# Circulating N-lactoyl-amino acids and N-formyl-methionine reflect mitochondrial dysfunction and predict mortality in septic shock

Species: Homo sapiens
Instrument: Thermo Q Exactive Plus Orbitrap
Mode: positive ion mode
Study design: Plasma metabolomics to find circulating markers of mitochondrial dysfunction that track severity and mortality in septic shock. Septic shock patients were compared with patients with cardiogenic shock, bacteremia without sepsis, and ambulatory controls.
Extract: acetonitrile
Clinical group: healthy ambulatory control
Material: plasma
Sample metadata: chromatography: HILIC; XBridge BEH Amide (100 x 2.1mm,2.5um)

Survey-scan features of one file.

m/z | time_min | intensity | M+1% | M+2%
259.958 | 5.48 | 6.9e4 | - | -
77.927 | 5.50 | 5.2e5 | - | -
109.917 | 5.50 | 2.7e5 | - | -
265.035 | 5.50 | 2.0e5 | - | -
474.802 | 5.50 | 2.0e5 | - | -
670.757 | 5.50 | 1.9e5 | - | -
416.855 | 5.50 | 1.8e5 | - | -
124.923 | 5.50 | 1.5e5 | - | -
454.832 | 5.50 | 1.4e5 | - | -
434.849 | 5.50 | 1.1e5 | - | -
96.934 | 5.50 | 9.0e4 | - | -
534.823 | 5.50 | 8.3e4 | - | -
139.914 | 5.50 | 7.2e4 | - | -
660.861 | 5.52 | 8.0e5 | 14 | 23
559.872 | 5.52 | 6.1e5 | - | -
176.869 | 5.52 | 5.3e5 | - | -
207.977 | 5.52 | 4.3e5 | - | -
753.828 | 5.52 | 2.3e5 | - | -
600.818 | 5.52 | 1.9e5 | - | -
854.814 | 5.52 | 1.8e5 | - | -
785.863 | 5.52 | 1.7e5 | - | -
788.874 | 5.52 | 1.7e5 | - | -
79.990 | 5.52 | 1.6e5 | - | -
597.809 | 5.52 | 1.5e5 | - | -
894.748 | 5.52 | 1.4e5 | - | -
223.931 | 5.52 | 1.4e5 | - | -
616.850 | 5.52 | 1.2e5 | - | -
564.861 | 5.52 | 1.2e5 | - | -
308.887 | 5.52 | 1.1e5 | - | -
634.783 | 5.52 | 9.0e4 | - | -
404.866 | 5.54 | 8.8e5 | - | -
589.911 | 5.54 | 8.8e5 | - | -
292.970 | 5.54 | 8.6e5 | - | -
224.943 | 5.54 | 7.3e5 | - | -
390.947 | 5.54 | 7.2e5 | - | -
491.934 | 5.54 | 6.9e5 | - | -
690.898 | 5.54 | 6.2e5 | - | -
297.978 | 5.54 | 6.1e5 | - | -
401.855 | 5.54 | 5.9e5 | - | -
136.933 | 5.54 | 5.7e5 | - | -
494.944 | 5.54 | 5.5e5 | - | -
592.921 | 5.54 | 5.2e5 | - | -
221.933 | 5.54 | 5.0e5 | - | -
689.888 | 5.54 | 4.9e5 | - | -
395.954 | 5.54 | 4.8e5 | - | -
684.878 | 5.54 | 3.9e5 | - | -
502.843 | 5.54 | 3.9e5 | - | -
756.838 | 5.54 | 3.5e5 | - | -
306.889 | 5.54 | 3.4e5 | - | -
398.965 | 5.54 | 3.4e5 | - | -
586.901 | 5.54 | 3.3e5 | - | -
716.914 | 5.54 | 3.3e5 | - | -
406.864 | 5.54 | 3.2e5 | - | -
698.796 | 5.54 | 3.2e5 | - | -
300.988 | 5.54 | 3.1e5 | - | -
425.994 | 5.54 | 3.0e5 | - | -
692.897 | 5.54 | 2.9e5 | - | -
303.879 | 5.54 | 2.9e5 | - | -
366.911 | 5.54 | 2.9e5 | - | -
321.908 | 5.54 | 2.6e5 | - | -
488.924 | 5.54 | 2.5e5 | - | -
562.863 | 5.54 | 2.4e5 | - | -
796.772 | 5.54 | 2.4e5 | - | -
368.926 | 5.54 | 2.3e5 | - | -
594.920 | 5.54 | 2.2e5 | - | -
793.762 | 5.54 | 2.1e5 | - | -
392.944 | 5.54 | 2.1e5 | - | -
365.916 | 5.54 | 2.0e5 | - | -
348.956 | 5.54 | 1.9e5 | - | -
363.900 | 5.54 | 1.9e5 | - | -
420.897 | 5.54 | 1.8e5 | - | -
559.852 | 5.54 | 1.7e5 | - | -
176.865 | 5.54 | 1.6e5 | - | -
758.837 | 5.54 | 1.6e5 | - | -
406.845 | 5.54 | 1.4e5 | - | -
153.003 | 5.54 | 1.4e5 | - | -
662.816 | 5.54 | 1.4e5 | - | -
515.864 | 5.54 | 1.3e5 | - | -
501.830 | 5.54 | 1.3e5 | - | -
359.845 | 5.54 | 1.3e5 | - | -
96.925 | 5.54 | 1.2e5 | - | -
417.887 | 5.54 | 1.2e5 | - | -
375.830 | 5.54 | 9.4e4 | - | -
79.925 | 5.54 | 7.2e4 | - | -
94.932 | 5.56 | 4.9e5 | - | -
176.884 | 5.56 | 4.4e5 | - | -
324.918 | 5.56 | 3.7e5 | - | -
499.832 | 5.56 | 3.5e5 | - | -
591.909 | 5.56 | 3.3e5 | - | -
403.853 | 5.56 | 2.6e5 | - | -
226.941 | 5.56 | 2.2e5 | - | -
564.881 | 5.56 | 1.9e5 | - | -
464.887 | 5.56 | 1.8e5 | - | -
504.841 | 5.56 | 1.6e5 | - | -
362.855 | 5.56 | 1.6e5 | - | -
270.950 | 5.56 | 1.3e5 | - | -
504.822 | 5.56 | 1.1e5 | - | -
697.784 | 5.56 | 1.1e5 | - | -
517.861 | 5.56 | 8.1e4 | - | -
506.802 | 5.56 | 7.6e4 | - | -
